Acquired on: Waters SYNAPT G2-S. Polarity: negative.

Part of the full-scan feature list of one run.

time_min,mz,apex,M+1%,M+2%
6.12,438.772,4.8e3,53,-
6.12,438.986,3.4e3,33,-
6.12,439.014,3.3e3,29,-
6.12,438.858,2.8e3,54,-
6.12,438.970,2.6e3,40,-
6.12,438.905,2.6e3,49,-
6.12,438.836,2.4e3,-,-
6.12,439.073,2.0e3,-,-
6.12,438.654,1.9e3,-,-
6.12,690.182,1.9e3,-,-
6.12,909.339,1.8e3,64,-
6.12,690.100,1.7e3,-,-
6.12,438.639,1.4e3,-,-
6.12,440.094,1.3e3,-,-
6.12,435.000,1.3e3,-,-
6.12,689.954,1.2e3,127,-
6.12,434.648,1.2e3,-,-
6.12,437.876,1.2e3,88,-
6.12,909.555,1.2e3,59,-
6.12,437.599,1.1e3,113,-
6.12,909.210,1.1e3,89,-
6.12,689.877,1.1e3,86,-
6.12,440.067,1.0e3,-,-
6.12,688.783,9.8e2,-,-
6.12,434.747,9.7e2,-,-
6.12,909.164,9.7e2,160,-
6.12,440.522,9.4e2,-,-
6.12,909.019,8.4e2,86,-
6.12,441.302,8.2e2,-,-
6.12,688.741,8.2e2,-,-
6.12,910.393,7.9e2,-,-
6.12,441.077,7.5e2,-,-
6.12,910.270,6.7e2,-,-
6.12,908.774,6.6e2,131,-
6.12,441.588,6.4e2,-,-
6.12,438.464,6.3e2,-,-
6.12,441.269,6.1e2,-,-
6.14,438.936,3.2e3,-,-
6.14,438.814,2.7e3,100,-
6.14,438.666,2.5e3,-,-
6.14,439.062,2.5e3,52,-
6.14,439.098,2.3e3,82,-
6.14,438.684,2.0e3,-,-
6.14,438.145,2.0e3,69,-
6.14,689.934,1.8e3,57,-
6.14,909.588,1.8e3,-,-
6.14,437.915,1.7e3,-,-
6.14,690.257,1.6e3,76,-
6.14,438.607,1.6e3,-,-
6.14,437.889,1.6e3,65,-
6.14,690.002,1.6e3,106,-
6.14,690.078,1.6e3,81,-
6.14,438.765,1.6e3,-,-
6.14,438.170,1.5e3,105,-
6.14,437.849,1.4e3,78,-
6.14,437.815,1.4e3,-,-
6.14,440.169,1.3e3,62,-
6.14,690.365,1.3e3,52,-
6.14,439.978,1.2e3,88,-
6.14,688.803,1.2e3,-,-
6.14,908.728,1.2e3,67,-
6.14,909.408,1.1e3,134,-
6.14,438.046,1.1e3,93,-
6.14,437.866,1.1e3,-,-
6.14,690.233,1.1e3,106,-
6.14,438.524,1.1e3,-,-
6.14,439.354,1.1e3,-,-
6.14,434.779,1.0e3,-,-
6.14,690.115,9.6e2,164,-
6.14,437.828,9.3e2,-,-
6.14,908.932,9.2e2,-,-
6.14,910.209,8.8e2,-,-
6.14,438.362,7.7e2,-,-
6.14,437.518,7.5e2,-,-
6.14,688.693,7.4e2,-,-
6.14,688.640,7.3e2,-,-
6.14,441.352,7.2e2,-,-
6.14,440.551,7.1e2,-,-
6.14,688.457,6.2e2,132,-
6.14,688.902,5.4e2,-,-
6.16,438.995,3.2e3,-,-
6.16,438.616,3.1e3,55,-
6.16,439.179,2.9e3,42,-
6.16,439.027,2.9e3,-,-
6.16,438.801,2.6e3,105,-
6.16,439.337,2.5e3,-,-
6.16,438.711,2.2e3,104,-
6.16,437.971,2.0e3,67,-
6.16,439.369,1.9e3,-,-
6.16,439.276,1.9e3,-,-
6.16,438.924,1.9e3,92,-
6.16,439.223,1.9e3,-,-
6.16,438.128,1.8e3,-,-
6.16,439.414,1.6e3,-,-
6.16,438.037,1.5e3,71,-
6.16,909.307,1.4e3,69,-
6.16,437.659,1.4e3,124,-
6.16,690.312,1.4e3,77,-
6.16,910.037,1.4e3,-,-
6.16,689.824,1.3e3,116,-
6.16,909.132,1.3e3,-,-
6.16,909.612,1.3e3,86,-
6.16,909.769,1.2e3,95,-
6.16,690.534,1.1e3,-,-
6.16,688.835,1.1e3,-,-
6.16,440.280,1.1e3,-,-
6.16,440.589,1.1e3,-,-
6.16,438.074,1.0e3,-,-
6.16,440.830,1.0e3,-,-
6.16,438.104,1.0e3,90,-
6.16,440.461,1.0e3,-,-
6.16,440.298,1.0e3,-,-
6.16,438.234,9.7e2,120,-
6.16,688.940,9.7e2,-,-
6.16,440.149,9.7e2,111,-
6.16,910.017,8.9e2,-,-
6.16,910.866,8.5e2,-,-
6.16,909.183,8.1e2,-,-
6.16,688.597,7.4e2,101,-
6.16,911.757,6.7e2,-,-
6.16,441.932,5.4e2,-,-
6.16,441.563,5.3e2,-,-
6.16,441.881,4.9e2,-,-
6.16,908.631,4.7e2,-,-
6.18,438.734,2.6e3,48,-
6.18,438.011,1.6e3,65,-
6.18,437.954,1.6e3,-,-
6.18,437.778,1.5e3,90,-
6.18,690.503,1.5e3,-,-
6.18,439.243,1.4e3,-,-
6.18,437.978,1.3e3,84,-
6.18,440.337,1.2e3,-,-
6.18,437.756,1.2e3,80,-
6.18,440.968,1.1e3,75,-
6.18,690.019,1.0e3,-,-
6.18,437.579,1.0e3,-,-
6.18,688.717,9.7e2,-,-
6.18,910.076,8.8e2,-,-
6.18,439.316,8.7e2,-,-
6.18,689.991,8.4e2,-,-
6.18,688.883,8.3e2,-,-
6.18,689.673,7.7e2,-,-
6.18,439.883,7.2e2,-,-
6.18,689.100,7.1e2,-,-
6.18,441.438,6.4e2,-,-
6.18,438.245,6.2e2,-,-
6.18,441.818,4.8e2,-,-
6.19,439.307,2.3e3,-,-
6.19,690.397,1.3e3,-,-
6.19,909.715,1.2e3,-,-
6.19,438.499,1.2e3,125,-
6.19,439.536,1.1e3,-,-
6.19,440.358,1.1e3,-,-
6.19,908.987,1.0e3,-,-
6.19,440.985,8.0e2,-,-
6.19,440.080,7.0e2,-,-
6.19,910.482,6.2e2,93,-
6.19,440.434,5.5e2,79,-
6.21,439.494,1.2e3,-,-
6.21,439.670,1.0e3,-,-
6.21,440.626,1.0e3,-,-
6.21,437.838,9.9e2,-,-
6.21,910.423,6.6e2,-,-
6.23,450.291,1.1e3,71,-
6.23,450.672,8.9e2,-,-
6.23,450.277,8.4e2,-,-
6.23,450.420,7.2e2,-,-
6.23,450.373,6.3e2,-,-
6.26,450.439,1.8e3,-,-
6.26,450.362,1.6e3,29,-
6.26,450.403,1.2e3,-,-
6.26,450.645,1.1e3,-,-
6.26,450.558,1.0e3,-,-
6.26,450.308,6.8e2,-,-
6.26,706.215,6.6e2,-,-
6.26,450.788,6.0e2,-,-
6.26,439.458,5.4e2,-,-
6.27,450.241,1.2e3,-,-
6.27,450.799,1.0e3,-,-
6.27,450.447,9.9e2,-,-
6.27,450.768,9.9e2,-,-
6.27,450.485,8.8e2,101,-
6.27,451.758,5.9e2,-,-
6.27,452.889,5.5e2,-,-
6.27,705.741,5.2e2,-,-
6.27,918.874,5.1e2,-,-
6.27,451.902,4.8e2,-,-
6.27,451.530,4.4e2,-,-
6.29,450.508,8.7e2,-,-
6.29,450.531,8.4e2,56,-
6.29,450.609,8.1e2,-,-
6.29,450.269,7.7e2,47,-
6.29,450.710,7.4e2,-,-
6.29,450.584,7.0e2,-,-
6.29,450.543,6.8e2,-,-
6.29,452.037,5.0e2,-,-
6.31,450.384,1.1e3,44,-
6.31,450.692,8.7e2,-,-
6.32,450.570,9.6e2,-,-
6.32,452.217,5.6e2,-,-
